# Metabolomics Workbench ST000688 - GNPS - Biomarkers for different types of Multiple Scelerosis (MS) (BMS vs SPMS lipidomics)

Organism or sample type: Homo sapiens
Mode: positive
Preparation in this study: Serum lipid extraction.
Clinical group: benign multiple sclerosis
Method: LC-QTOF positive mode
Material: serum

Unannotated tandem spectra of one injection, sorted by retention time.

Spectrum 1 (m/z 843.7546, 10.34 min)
{"productMz": [236.236,237.239,250.250,264.267,265.271,340.352,393.386,543.424,549.487,559.559,565.528,571.472,573.494,577.516,586.591,587.508,587.594,601.523,615.629,825.727,827.713,841.116], "y": [11,5,6,99,41,6,6,5,6,5,8,7,6,5,43,14,100,8,9,13,58,5]}

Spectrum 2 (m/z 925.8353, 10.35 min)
{"productMz": [287.236,295.241,313.253,314.256,339.289,340.292,575.504,576.507,577.519,578.523,602.523,603.535,604.539,625.520,626.524,627.535,628.538,651.536,652.539,890.771,908.780,922.821], "y": [7,5,17,10,12,7,11,18,45,72,8,41,76,46,100,8,17,36,88,7,95,6]}

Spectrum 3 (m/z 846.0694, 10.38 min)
{"productMz": [184.074,237.241,265.270,313.274,547.475,548.475,549.487,550.486,551.499,559.568,563.502,573.489,575.502,577.523,579.538,588.599,589.622,601.520,603.533,616.622,829.742,831.748], "y": [9,8,7,6,80,8,96,6,42,8,10,100,87,19,16,22,9,44,13,8,9,12]}

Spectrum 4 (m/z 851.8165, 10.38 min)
{"productMz": [549.482,550.489,551.494,552.503,553.510,554.512,575.502,576.506,577.510,578.513,579.524,580.527,605.540,606.544,834.749], "y": [5,18,31,43,41,32,8,46,100,81,15,13,7,7,5]}

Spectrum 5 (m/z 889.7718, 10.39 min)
{"productMz": [239.237,263.237,265.252,313.274,339.288,575.502,577.517,589.520,590.518,592.535,601.518,602.521,603.531,607.528,609.543,632.635,633.637,857.756,871.867], "y": [6,9,12,6,5,92,91,5,5,5,100,6,25,12,5,4,10,4,13]}

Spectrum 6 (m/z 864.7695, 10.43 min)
{"productMz": [563.503,564.507,565.511,566.523,567.525,575.504,576.507,577.513,578.522,579.526,589.519,590.523,591.526,592.538,593.541,603.535,604.538,605.541,847.766], "y": [28,93,100,18,18,6,24,32,28,30,12,39,65,8,11,6,30,41,8]}

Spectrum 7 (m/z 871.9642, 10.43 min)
{"productMz": [184.072,264.264,313.274,527.484,551.504,573.488,574.493,575.503,576.507,577.519,587.586,589.518,591.539,597.489,598.488,599.503,601.521,603.533,612.500,853.768,855.750,868.749], "y": [6,10,7,7,25,33,12,97,13,28,7,18,16,7,14,91,45,12,7,23,30,100]}

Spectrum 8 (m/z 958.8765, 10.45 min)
{"productMz": [102.128,599.501,601.518,603.532,623.501,625.516,649.515,905.756,958.875], "y": [14,4,6,4,10,7,3,62,100]}

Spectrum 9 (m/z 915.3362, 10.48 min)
{"productMz": [590.519,592.536,601.518,602.522,610.873,611.879,612.885,613.890,615.533,616.538,617.550,618.554,627.534,628.537,632.635,633.635,634.652,635.653,883.779,897.884,898.795,915.336], "y": [5,4,11,15,39,39,23,8,13,19,10,17,7,8,6,7,10,12,6,13,13,100]}

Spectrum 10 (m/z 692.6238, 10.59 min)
{"productMz": [369.352,370.355,371.358,692.625], "y": [45,100,67,48]}

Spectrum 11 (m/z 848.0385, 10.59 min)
{"productMz": [547.474,548.472,549.486,550.494,551.503,565.517,574.490,575.503,576.504,577.519,578.532,591.535,602.521,603.534,830.731], "y": [4,5,50,7,27,16,14,100,7,35,4,13,9,17,4]}

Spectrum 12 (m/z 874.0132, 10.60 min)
{"productMz": [263.236,264.268,265.270,266.272,573.487,574.489,575.503,576.509,577.520,599.503,600.506,601.518,602.524,603.534,616.630,617.634,855.747,856.749,857.760], "y": [5,8,12,4,7,7,100,27,84,13,19,100,6,9,9,8,33,12,13]}

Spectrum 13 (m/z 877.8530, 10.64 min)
{"productMz": [265.253,575.504,576.508,577.519,578.522,579.534,580.538,603.535,604.538,606.552,860.781], "y": [4,25,42,72,100,24,38,59,89,6,8]}

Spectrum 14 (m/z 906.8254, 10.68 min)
{"productMz": [565.514,575.502,576.508,577.510,579.525,580.532,581.540,602.522,603.527,604.534,605.539,606.545,607.551,608.560,609.568,624.504,631.561,632.566,633.569,871.787,889.803,906.833], "y": [1,1,2,3,1,1,1,2,5,10,12,13,13,7,5,1,1,2,3,1,3,100]}

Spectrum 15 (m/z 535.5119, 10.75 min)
{"productMz": [55.058,57.069,71.087,147.066,177.164,203.177,251.048,264.268,265.269,281.056,363.174,415.036,475.305,535.508], "y": [2,1,5,3,3,2,5,11,11,6,9,10,4,100]}

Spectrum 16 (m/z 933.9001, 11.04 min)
{"productMz": [575.503,576.506,577.519,578.522,603.535,604.538,605.550,606.554,631.566,632.570,633.582,634.586,635.598,636.601,659.597,660.601,662.616,916.842], "y": [16,27,8,13,27,47,14,25,21,45,50,100,16,37,20,47,5,6]}

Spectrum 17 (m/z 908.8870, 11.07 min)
{"productMz": [578.521,579.534,605.549,606.554,607.560,608.569,609.574,634.588,635.595], "y": [9,29,18,60,100,38,39,13,34]}

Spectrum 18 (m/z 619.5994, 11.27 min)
{"productMz": [121.029,149.023,525.900,542.916,543.898,559.945,619.602], "y": [8,23,14,9,6,7,100]}

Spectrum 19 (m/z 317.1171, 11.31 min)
{"productMz": [80.947,88.110,101.055,128.955,214.957,256.965,257.120,258.244,258.995,274.973,299.237,300.259,317.115], "y": [3,7,2,2,2,33,2,6,2,14,8,2,100]}

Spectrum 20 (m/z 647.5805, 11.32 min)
{"productMz": [97.102,147.115,149.131,161.128,177.158,189.163,219.202,227.178,243.207,255.209,367.335,483.414,497.432,527.898,645.494,647.581], "y": [1,1,1,1,1,1,1,1,1,1,2,1,1,1,1,100]}

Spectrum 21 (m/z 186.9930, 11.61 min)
{"productMz": [83.084,85.943,88.020,88.025,104.992,113.940,127.085,127.954,145.097,145.963,169.086,169.966,186.995], "y": [5,6,6,8,100,4,6,37,10,7,5,46,21]}

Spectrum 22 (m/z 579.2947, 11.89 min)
{"productMz": [301.141,579.294], "y": [100,11]}

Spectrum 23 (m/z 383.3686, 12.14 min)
{"productMz": [175.147,287.273,301.140,301.288,313.288,383.366], "y": [5,5,100,11,5,83]}

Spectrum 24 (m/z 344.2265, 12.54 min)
{"productMz": [98.982,133.088,174.993,262.982,327.011,327.079,327.201], "y": [8,6,8,26,16,100,14]}
